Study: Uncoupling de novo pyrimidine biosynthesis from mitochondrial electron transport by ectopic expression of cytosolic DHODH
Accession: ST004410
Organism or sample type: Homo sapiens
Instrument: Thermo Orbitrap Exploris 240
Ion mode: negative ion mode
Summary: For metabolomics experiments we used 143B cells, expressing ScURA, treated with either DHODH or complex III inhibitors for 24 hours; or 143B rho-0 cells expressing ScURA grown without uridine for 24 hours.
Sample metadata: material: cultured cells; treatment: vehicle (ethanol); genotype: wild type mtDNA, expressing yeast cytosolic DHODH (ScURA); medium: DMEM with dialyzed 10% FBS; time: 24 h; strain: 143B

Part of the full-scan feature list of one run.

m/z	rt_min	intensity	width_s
243.062	3.61	1.3e6	11
226.864	3.61	3.6e5	10
147.045	3.62	9.1e5	12
111.020	3.65	5.7e5	17
171.066	3.69	1.6e5	7
307.056	3.70	1.3e5	5
146.966	3.73	1.2e6	15
237.091	3.73	2.3e5	24
157.087	3.73	1.6e5	7
269.249	3.73	1.6e5	7
91.040	3.75	5.9e5	13
135.066	3.75	4.2e5	13
273.076	3.78	4.9e5	12
103.999	3.78	1.1e5	12
213.013	3.81	9.4e5	21
317.079	3.81	1.9e5	22
205.160	3.81	1.8e5	5
364.037	3.83	2.7e5	17
143.108	3.83	1.8e5	20
218.086	3.83	1.4e5	7
166.994	3.83	1.1e5	11
185.112	3.84	1.1e5	9
150.017	3.86	4.5e5	42
185.118	3.86	2.3e5	14
373.108	3.86	1.8e5	7
60.009	3.86	1.6e5	23
60.999	3.87	5.9e5	5
199.000	3.87	2.3e5	34
515.061	3.87	1.5e5	10
115.076	3.89	1.6e5	37
157.087	3.90	2.7e5	23
190.010	3.90	2.2e5	23
226.864	3.93	4.2e5	5
238.128	3.95	2.3e5	15
247.994	3.95	2.0e5	37
60.980	3.95	1.7e5	20
227.960	3.97	8.6e5	4
61.997	3.98	8.4e5	6
163.061	3.98	4.5e5	44
280.063	3.98	4.2e5	29
325.184	3.98	2.1e5	12
133.051	4.00	1.2e6	22
430.084	4.00	9.6e5	29
60.996	4.00	6.7e5	5
76.970	4.00	9.6e4	5
61.000	4.01	7.2e5	6
257.078	4.01	6.9e5	22
60.986	4.01	6.1e5	14
226.862	4.03	4.7e5	9
581.109	4.03	3.8e5	29
255.237	4.03	1.8e5	4
100.986	4.03	1.3e5	4
87.045	4.04	2.5e5	12
182.964	4.06	6.7e5	96
170.997	4.06	1.9e5	11
60.981	4.07	2.2e5	13
339.122	4.09	1.2e6	27
490.147	4.09	4.8e5	14
641.172	4.09	2.7e5	20
339.199	4.09	2.1e5	12
431.087	4.11	2.6e5	20
368.107	4.11	2.0e5	20
226.864	4.12	3.5e5	6
295.034	4.12	2.8e5	27
129.032	4.12	1.8e5	24
162.982	4.12	1.4e5	7
213.013	4.14	6.7e5	30
155.010	4.14	4.1e5	17
102.064	4.14	1.3e5	8
241.217	4.15	2.6e5	26
185.118	4.15	2.2e5	31
165.041	4.15	1.9e5	22
129.019	4.17	2.5e5	14
128.032	4.18	3.7e5	13
161.046	4.20	3.7e5	34
218.086	4.20	2.2e5	20
143.071	4.21	1.8e5	34
166.994	4.21	1.3e5	8
325.184	4.23	1.7e5	16
297.070	4.24	2.3e5	13
237.134	4.24	1.5e5	36
208.028	4.28	7.7e5	22
301.042	4.28	5.0e5	9
114.020	4.29	1.4e5	7
452.066	4.31	1.7e5	7
281.160	4.31	1.2e5	4
131.071	4.32	2.0e5	14
102.056	4.32	1.3e5	7
102.064	4.32	1.2e5	16
71.014	4.34	3.6e5	15
190.010	4.34	3.6e5	11
169.098	4.34	2.0e5	10
143.108	4.34	1.7e5	7
339.199	4.34	1.6e5	7
255.237	4.35	1.9e5	10
317.079	4.37	3.0e5	20
199.134	4.37	1.5e5	11
115.004	4.42	1.1e6	20
76.970	4.42	1.3e5	7
187.072	4.43	7.6e5	21
281.249	4.43	2.4e5	48
60.999	4.45	4.7e5	6
173.082	4.45	1.7e5	9
166.994	4.45	1.3e5	7
213.186	4.45	1.3e5	8
167.058	4.46	2.3e5	30
121.030	4.46	1.4e5	6
100.986	4.46	1.3e5	8
213.150	4.49	1.2e5	5
60.987	4.51	4.9e5	11
178.903	4.51	2.1e5	9
119.035	4.51	1.9e5	16
157.087	4.52	2.0e5	26
124.991	4.54	3.0e5	28
147.049	4.54	2.5e5	27
74.025	4.54	1.9e5	35
115.076	4.57	1.6e5	20
231.023	4.59	1.6e5	25
188.093	4.59	1.3e5	10
325.184	4.60	2.5e5	10
116.929	4.63	5.2e5	7
168.028	4.63	1.7e5	14
162.982	4.65	1.4e5	33
226.863	4.66	4.3e5	30
61.007	4.66	1.6e5	6
116.035	4.66	1.4e5	21
76.970	4.66	1.3e5	13
61.000	4.68	6.8e5	8
61.005	4.68	1.6e5	20
213.150	4.68	1.6e5	6
199.134	4.68	1.2e5	9
60.009	4.69	2.6e5	75
192.034	4.71	2.0e5	31
233.021	4.73	3.7e5	19
143.108	4.73	2.0e5	21
149.047	4.74	2.8e5	15
166.994	4.74	2.0e5	18
337.087	4.76	1.6e5	11
299.068	4.76	1.6e5	10
359.069	4.76	1.2e5	14
322.009	4.80	2.7e5	16
255.237	4.80	2.1e5	11
241.217	4.80	2.1e5	8
319.077	4.82	4.8e5	16
188.036	4.82	4.0e5	18
100.986	4.82	2.1e5	33
150.040	4.83	2.6e5	11
178.903	4.83	1.9e5	12
100.040	4.83	1.6e5	12
325.184	4.83	1.5e5	9
102.064	4.85	1.1e5	7
184.961	4.87	2.2e5	86
61.003	4.87	2.0e5	44
165.041	4.87	1.9e5	21
172.070	4.87	1.4e5	5
185.082	4.87	1.3e5	5
116.929	4.88	7.5e5	4
281.249	4.88	2.0e5	5
121.030	4.88	1.4e5	14
131.071	4.90	1.4e5	14
172.958	4.90	1.1e5	6
185.155	4.91	1.3e5	16
239.060	4.91	9.2e4	6
374.115	4.93	1.4e5	5
256.094	4.94	3.6e5	35
143.071	4.94	1.7e5	11
173.082	4.94	1.5e5	11
269.249	4.96	2.1e5	33
174.957	4.97	1.3e5	7
114.020	4.99	1.0e5	7
165.041	5.01	2.0e5	10
76.970	5.01	1.5e5	7
199.000	5.04	2.4e5	75
115.004	5.05	7.4e5	11
116.929	5.05	5.3e5	11
194.906	5.05	5.0e5	7
167.058	5.07	2.0e5	7
429.154	5.08	8.2e5	11
241.217	5.08	2.3e5	24
297.244	5.08	2.2e5	61
143.108	5.08	1.1e5	9
157.087	5.10	2.1e5	21
655.226	5.10	1.7e5	11
640.242	5.12	3.4e5	7
281.249	5.12	2.9e5	10
174.957	5.12	2.3e5	9
288.060	5.13	2.8e5	18
71.014	5.13	2.6e5	30
430.157	5.13	2.3e5	16
392.126	5.13	2.0e5	21
260.969	5.15	1.9e5	30
323.041	5.15	1.2e5	14
60.999	5.16	5.7e5	7
407.172	5.16	2.2e5	11
166.994	5.16	1.1e5	6
414.170	5.18	8.2e5	17
451.136	5.18	2.4e5	10
73.030	5.19	6.1e5	75
283.078	5.19	2.6e5	38
102.056	5.19	1.5e5	8
225.065	5.22	9.9e5	21
265.057	5.22	4.0e5	16
197.013	5.24	4.8e5	22
325.185	5.24	2.1e5	7
331.029	5.24	1.5e5	9
259.130	5.24	1.3e5	5
235.121	5.26	2.6e5	42
143.071	5.27	2.1e5	19
226.864	5.30	4.0e5	16
127.076	5.30	2.0e5	41
199.134	5.30	1.6e5	7
143.108	5.32	1.5e5	9
61.000	5.35	5.9e5	11
165.041	5.35	1.9e5	12
271.228	5.35	1.8e5	9
166.994	5.36	1.6e5	6
60.996	5.38	5.2e5	7
116.929	5.38	1.9e5	7
187.098	5.39	4.4e5	14
239.140	5.39	4.3e5	26
192.034	5.39	2.1e5	20
185.155	5.39	1.6e5	18
224.166	5.43	2.5e5	17
172.070	5.43	1.9e5	7
269.249	5.44	2.0e5	13
157.087	5.44	1.6e5	12
143.071	5.46	1.7e5	7
184.961	5.47	2.7e5	39
169.098	5.47	2.6e5	25
119.035	5.47	1.8e5	10
226.862	5.49	4.5e5	21
178.903	5.49	2.2e5	21
243.062	5.49	1.2e5	10
238.128	5.50	1.9e5	29
255.237	5.52	1.9e5	7
122.968	5.52	1.5e5	20
129.092	5.52	1.3e5	10
102.056	5.54	1.7e5	18
117.075	5.55	3.8e5	13
199.134	5.57	1.8e5	13
194.906	5.60	2.5e5	7
61.005	5.61	2.8e5	13
161.046	5.61	1.4e5	13
226.863	5.63	4.4e5	31
205.160	5.66	1.7e5	10
224.166	5.66	1.7e5	7
221.155	5.66	1.6e5	20
281.160	5.67	1.4e5	7
241.217	5.69	2.6e5	14
115.076	5.69	2.0e5	17
167.058	5.69	1.8e5	7
94.981	5.71	1.5e6	112
85.029	5.71	2.2e5	9
131.071	5.72	1.7e5	35
194.906	5.74	1.6e5	8
93.035	5.74	1.5e5	16
135.030	5.75	7.4e5	12
142.917	5.75	3.3e5	12
76.970	5.75	1.8e5	52
206.047	5.77	3.5e5	36
116.929	5.77	2.9e5	6
172.958	5.77	2.3e5	38
178.903	5.77	2.0e5	12
175.061	5.78	2.9e5	19
180.059	5.78	1.9e5	9
185.118	5.78	1.8e5	52
292.005	5.78	1.6e5	7
140.919	5.80	4.7e5	13
146.966	5.80	2.5e5	9
100.986	5.80	2.1e5	47
269.249	5.81	1.6e5	49
102.056	5.83	1.5e5	16
157.087	5.83	1.5e5	13
224.013	5.84	2.1e5	8
237.134	5.84	1.8e5	8
114.020	5.84	1.5e5	6
168.050	5.84	8.6e4	5
300.009	5.86	1.8e5	10
114.056	5.88	1.5e6	7
182.825	5.89	1.7e5	18
199.134	5.89	1.2e5	14
60.009	5.91	2.1e5	46
61.011	5.91	1.3e5	9
254.882	5.92	1.6e5	21
213.186	5.92	1.3e5	8
61.000	5.94	5.2e5	7
165.041	5.94	1.4e5	16
71.014	5.94	1.4e5	12
166.994	5.94	1.2e5	17
121.030	5.94	1.1e5	6
98.967	5.95	1.2e6	5
165.894	5.95	1.8e5	6
256.059	5.97	4.1e5	22
206.067	5.97	1.8e5	12
252.884	5.97	1.6e5	15
258.056	5.97	9.6e4	7
293.176	5.98	3.7e5	25
205.160	6.00	1.5e5	8
187.038	6.02	2.5e5	12
246.110	6.02	2.3e5	20
224.165	6.02	2.2e5	37
365.968	6.02	8.3e4	7
237.124	6.03	1.4e6	21
78.919	6.03	1.2e6	29
330.165	6.03	2.1e5	18
329.153	6.03	2.1e5	9
144.030	6.03	1.7e5	6
72.993	6.05	1.1e5	9
80.917	6.06	1.5e6	30
187.061	6.06	1.4e5	24
175.072	6.06	1.4e5	16
247.119	6.06	1.3e5	7
149.046	6.08	9.2e5	24
312.908	6.08	3.6e5	11
61.000	6.08	3.2e5	14
273.101	6.08	2.8e5	12
166.836	6.08	2.6e5	4
136.877	6.08	2.2e5	21
237.134	6.08	1.6e5	6
242.103	6.08	1.5e5	12
119.035	6.08	1.5e5	24
290.088	6.08	1.2e5	10
130.957	6.08	1.2e5	7
201.088	6.08	9.6e4	6
60.986	6.09	4.9e5	7
174.947	6.09	3.0e5	17
187.109	6.09	2.5e5	10
192.034	6.09	2.0e5	14
61.005	6.09	2.0e5	19
292.005	6.09	1.8e5	19
102.056	6.09	1.3e5	31
76.970	6.09	1.3e5	12
89.043	6.09	1.2e5	10
103.999	6.09	1.0e5	12
330.919	6.11	3.2e5	10
268.801	6.11	1.9e5	16
208.935	6.12	1.3e6	15
164.837	6.12	8.7e5	4
210.932	6.12	8.4e5	6
188.093	6.12	7.5e5	18
286.912	6.12	7.4e5	4
162.842	6.12	6.9e5	31
164.840	6.12	6.6e5	10
132.946	6.12	6.5e5	20
169.098	6.12	4.7e5	25
288.909	6.12	3.7e5	7
170.997	6.12	2.5e5	104
232.925	6.12	2.3e5	7
200.806	6.12	1.9e5	9
258.056	6.12	1.4e5	7
209.934	6.12	1.3e5	8
117.056	6.12	8.6e4	11
328.168	6.14	6.5e5	24
306.076	6.14	5.2e5	12
134.943	6.14	2.8e5	11
138.875	6.14	2.5e5	11
304.016	6.14	2.5e5	24
78.959	6.14	2.4e5	16
146.863	6.14	1.5e5	12
150.887	6.14	1.1e5	9
166.835	6.16	3.4e5	22
332.916	6.16	2.3e5	7
306.013	6.16	1.9e5	23
198.954	6.16	1.9e5	18
185.155	6.16	1.5e5	7
361.974	6.16	1.2e5	20
383.122	6.17	2.6e5	13
205.083	6.17	2.2e5	16
363.971	6.17	2.1e5	20
248.054	6.19	1.0e6	24
187.098	6.19	9.2e5	11
166.837	6.19	2.2e5	21
167.837	6.19	1.2e5	7
573.115	6.20	8.8e5	11
376.118	6.20	6.4e5	7
259.130	6.20	2.5e5	19
377.085	6.20	2.3e5	21
144.866	6.20	1.8e5	22
449.112	6.22	4.5e5	14
253.999	6.22	1.6e5	13
286.054	6.22	1.5e5	8
61.006	6.22	1.0e5	22
94.925	6.23	1.4e6	32
164.840	6.23	6.8e5	8
60.999	6.23	3.4e5	14
178.054	6.23	2.0e5	15
353.942	6.23	1.5e5	13
60.981	6.23	1.3e5	26
249.058	6.23	1.2e5	16
384.125	6.23	1.0e5	8
283.030	6.25	3.5e5	13
226.862	6.25	3.3e5	24
61.000	6.25	3.2e5	10
295.984	6.25	3.2e5	17
238.128	6.25	1.9e5	27
319.006	6.25	1.7e5	12
74.025	6.25	1.3e5	9
297.981	6.26	2.1e5	18
163.040	6.26	1.8e5	15
213.186	6.26	1.5e5	13
